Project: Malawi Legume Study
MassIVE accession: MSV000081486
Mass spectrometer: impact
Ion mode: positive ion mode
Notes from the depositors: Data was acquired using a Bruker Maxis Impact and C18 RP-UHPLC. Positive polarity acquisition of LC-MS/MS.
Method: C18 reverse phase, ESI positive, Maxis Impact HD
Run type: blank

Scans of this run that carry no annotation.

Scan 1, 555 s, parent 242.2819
(95.087,4),
(106.942,3),
(182.967,3),
(230.874,3),
(242.285,100)

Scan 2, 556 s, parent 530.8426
(90.976,13),
(158.965,49),
(190.903,8),
(192.900,10),
(226.950,100),
(227.955,8),
(281.045,9),
(288.178,8),
(306.904,8),
(468.857,11)

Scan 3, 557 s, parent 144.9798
(121.966,100),
(131.960,11),
(144.982,23)

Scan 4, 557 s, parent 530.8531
(90.976,21),
(158.964,19),
(190.909,8),
(205.023,4),
(226.921,8),
(226.951,100),
(228.952,7),
(352.804,5),
(420.789,6),
(492.081,5)

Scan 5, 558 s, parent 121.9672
(80.049,9),
(121.964,100)

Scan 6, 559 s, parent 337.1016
(103.975,6),
(152.006,12),
(169.009,4),
(177.049,5),
(226.951,5),
(248.928,5),
(268.995,6),
(270.995,6),
(334.988,6),
(337.106,100)

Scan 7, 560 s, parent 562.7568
(90.977,54),
(158.963,90),
(190.904,15),
(226.950,100),
(282.276,15),
(310.308,16),
(326.868,38),
(559.388,25),
(559.521,36),
(560.523,13)

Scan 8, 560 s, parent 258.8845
(90.977,100),
(241.144,5),
(241.884,7),
(253.907,6),
(257.268,5)

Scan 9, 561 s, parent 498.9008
(80.948,9),
(90.976,21),
(158.949,14),
(158.965,34),
(162.911,16),
(184.890,23),
(226.952,100),
(284.810,14),
(317.197,9),
(496.334,9)

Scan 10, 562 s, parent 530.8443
(90.976,34),
(158.920,6),
(158.964,52),
(190.914,7),
(193.980,7),
(226.954,100),
(276.812,6),
(296.870,7),
(362.935,6),
(380.995,6)

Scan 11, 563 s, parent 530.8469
(80.904,7),
(90.976,26),
(158.965,62),
(226.888,7),
(226.952,100),
(227.949,10),
(294.943,19),
(325.826,7),
(362.934,18),
(393.227,7)

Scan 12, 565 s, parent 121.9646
(100.950,3),
(105.070,3),
(118.942,4),
(121.967,100)

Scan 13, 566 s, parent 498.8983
(90.975,27),
(101.069,9),
(158.964,49),
(184.885,14),
(190.878,9),
(190.903,12),
(226.951,100),
(227.954,8),
(362.931,21),
(428.986,11)

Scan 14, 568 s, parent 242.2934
(85.101,73),
(107.968,100),
(202.995,38)

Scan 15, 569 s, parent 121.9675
(108.061,7),
(121.965,100)

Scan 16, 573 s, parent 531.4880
(90.976,20),
(158.965,23),
(226.950,100),
(227.957,10),
(531.483,40)

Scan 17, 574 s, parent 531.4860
(90.976,22),
(158.964,25),
(184.895,4),
(226.951,90),
(362.923,6),
(531.489,100)

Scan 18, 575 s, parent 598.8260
(90.974,27),
(135.000,12),
(226.952,100),
(227.958,16),
(294.942,22),
(362.924,64),
(414.988,9),
(431.918,9),
(471.169,9),
(596.376,14)

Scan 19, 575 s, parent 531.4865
(90.977,11),
(158.967,11),
(226.951,47),
(362.926,2),
(531.488,100)

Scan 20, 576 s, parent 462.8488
(90.976,48),
(134.977,5),
(158.963,44),
(159.973,11),
(184.891,6),
(226.952,100),
(292.171,6),
(326.878,6),
(386.804,6),
(392.977,7)

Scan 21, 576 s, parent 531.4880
(90.975,7),
(158.966,12),
(226.952,67),
(227.952,4),
(263.959,3),
(362.934,3),
(531.488,100)

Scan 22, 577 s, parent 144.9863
(121.966,100),
(123.965,5),
(131.961,13)

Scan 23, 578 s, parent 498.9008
(87.043,6),
(90.975,22),
(91.982,6),
(158.962,44),
(226.951,100),
(252.877,6),
(267.909,8),
(320.857,8),
(362.924,14),
(363.930,6)

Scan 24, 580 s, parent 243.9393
(85.101,7),
(86.095,7),
(90.978,6),
(107.966,19),
(124.089,12),
(125.031,9),
(175.032,12),
(175.953,6),
(203.122,7),
(242.284,100)

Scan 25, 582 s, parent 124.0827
(83.033,59),
(83.059,100)

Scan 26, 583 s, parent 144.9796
(121.966,100),
(123.963,5),
(131.961,11),
(144.983,24)

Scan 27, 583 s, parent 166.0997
(85.030,5),
(120.975,5),
(124.043,7),
(124.086,54),
(125.071,12),
(125.086,16),
(125.986,7),
(148.084,15),
(166.099,100)

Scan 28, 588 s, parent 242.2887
(85.100,15),
(90.975,4),
(99.117,3),
(107.968,7),
(114.131,2),
(133.977,3),
(175.034,3),
(220.883,2),
(242.285,100)

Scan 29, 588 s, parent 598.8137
(90.979,40),
(158.962,21),
(195.148,8),
(200.951,9),
(226.950,100),
(294.938,19),
(362.925,50),
(396.260,6),
(430.924,10),
(483.910,7)

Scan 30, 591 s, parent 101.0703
(82.062,9),
(101.069,100)

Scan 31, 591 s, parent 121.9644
(75.988,10),
(121.965,100)

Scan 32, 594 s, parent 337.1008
(132.986,51),
(168.038,80),
(172.078,74),
(200.948,71),
(208.907,57),
(261.016,57),
(266.957,57),
(268.955,54),
(268.995,100),
(269.955,63)

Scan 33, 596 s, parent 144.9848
(121.966,100),
(123.965,6),
(131.962,14),
(144.982,22)

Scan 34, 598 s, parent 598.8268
(90.976,31),
(158.963,20),
(200.953,7),
(226.950,100),
(227.960,5),
(284.815,6),
(294.942,15),
(362.928,18),
(430.912,19),
(595.608,5)

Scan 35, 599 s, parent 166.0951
(110.098,5),
(124.088,88),
(125.080,10),
(126.076,5),
(148.087,12),
(149.098,7),
(166.098,100)

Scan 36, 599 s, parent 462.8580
(87.969,5),
(90.977,33),
(122.983,6),
(134.990,4),
(158.964,63),
(169.012,5),
(189.050,4),
(190.906,5),
(226.952,100),
(227.955,11)

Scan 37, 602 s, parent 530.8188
(90.976,17),
(158.962,12),
(226.923,8),
(226.952,100),
(227.955,7)

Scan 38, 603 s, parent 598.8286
(90.977,29),
(158.964,57),
(184.888,5),
(226.954,100),
(294.938,11),
(362.926,53),
(430.913,7),
(432.820,5),
(532.997,7),
(596.382,5)

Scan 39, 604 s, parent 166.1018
(124.086,100),
(125.079,42),
(147.078,22),
(148.088,23)

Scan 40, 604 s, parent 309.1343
(90.977,26),
(150.903,6),
(170.031,5),
(174.937,8),
(239.131,11),
(240.966,6),
(241.045,8),
(251.124,6),
(307.128,6),
(309.131,100)

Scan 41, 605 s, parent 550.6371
(186.895,54),
(216.920,73),
(243.939,73),
(245.953,39),
(280.925,52),
(296.326,45),
(298.346,100),
(323.310,39),
(413.014,39),
(547.368,43)

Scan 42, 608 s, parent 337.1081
(132.992,15),
(135.002,15),
(140.973,7),
(152.070,10),
(200.863,6),
(200.972,11),
(263.193,7),
(268.899,5),
(313.030,10),
(337.105,100)

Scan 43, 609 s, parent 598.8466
(90.978,14),
(158.966,30),
(226.952,100),
(294.940,20),
(295.962,5),
(296.961,5),
(336.982,5),
(362.925,19),
(595.432,6),
(597.290,5)

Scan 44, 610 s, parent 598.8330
(90.975,17),
(158.966,35),
(226.952,100),
(294.941,11),
(336.941,7),
(362.926,42),
(430.918,18),
(431.926,8),
(433.012,6),
(596.604,6)

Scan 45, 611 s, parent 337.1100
(85.100,46),
(90.976,96),
(132.986,65),
(135.005,42),
(200.963,48),
(203.048,63),
(226.957,79),
(277.109,98),
(287.012,52),
(318.661,100)

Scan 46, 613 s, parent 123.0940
(80.939,9),
(123.091,100)

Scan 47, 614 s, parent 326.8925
(90.976,100),
(108.989,5),
(132.986,5),
(158.963,85),
(190.902,12),
(263.855,4),
(264.882,4),
(279.908,7)

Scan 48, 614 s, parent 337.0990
(90.976,92),
(135.002,80),
(171.021,63),
(178.926,63),
(190.897,100),
(268.999,92),
(270.976,73),
(271.082,58),
(292.998,58),
(296.997,70)

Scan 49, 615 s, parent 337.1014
(132.989,32),
(135.001,100),
(142.098,33),
(154.989,43),
(198.985,25),
(200.974,27),
(222.028,33),
(287.004,35),
(292.999,41),
(296.153,32)

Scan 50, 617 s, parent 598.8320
(90.977,15),
(103.012,6),
(158.966,42),
(226.953,100),
(235.955,6),
(294.938,19),
(360.951,6),
(362.882,6),
(362.930,13),
(430.918,17)

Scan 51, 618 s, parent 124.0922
(81.068,28),
(83.032,32),
(83.059,100)

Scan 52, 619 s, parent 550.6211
(135.003,2),
(140.069,2),
(158.962,4),
(191.030,3),
(216.920,3),
(226.951,7),
(296.337,3),
(298.349,19),
(494.879,2),
(550.629,100)

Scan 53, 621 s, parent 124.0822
(83.059,100),
(84.053,89)

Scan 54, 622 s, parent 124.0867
(83.059,2),
(124.087,100)

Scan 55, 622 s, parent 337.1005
(90.978,69),
(93.072,66),
(95.085,41),
(119.946,41),
(135.002,100),
(154.048,38),
(232.135,59),
(291.140,36),
(335.182,60),
(335.325,38)

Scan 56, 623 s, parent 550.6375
(158.962,2),
(164.975,2),
(226.949,6),
(298.347,5),
(299.350,5),
(345.239,4),
(417.131,2),
(484.950,3),
(548.613,2),
(550.629,100)

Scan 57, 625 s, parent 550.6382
(90.975,10),
(288.941,3),
(296.330,3),
(298.348,9),
(299.354,5),
(315.007,3),
(343.218,3),
(484.961,3),
(547.540,2),
(550.630,100)

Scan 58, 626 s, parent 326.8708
(90.976,100),
(158.964,56),
(190.900,11),
(190.973,6),
(228.901,5),
(325.094,4)
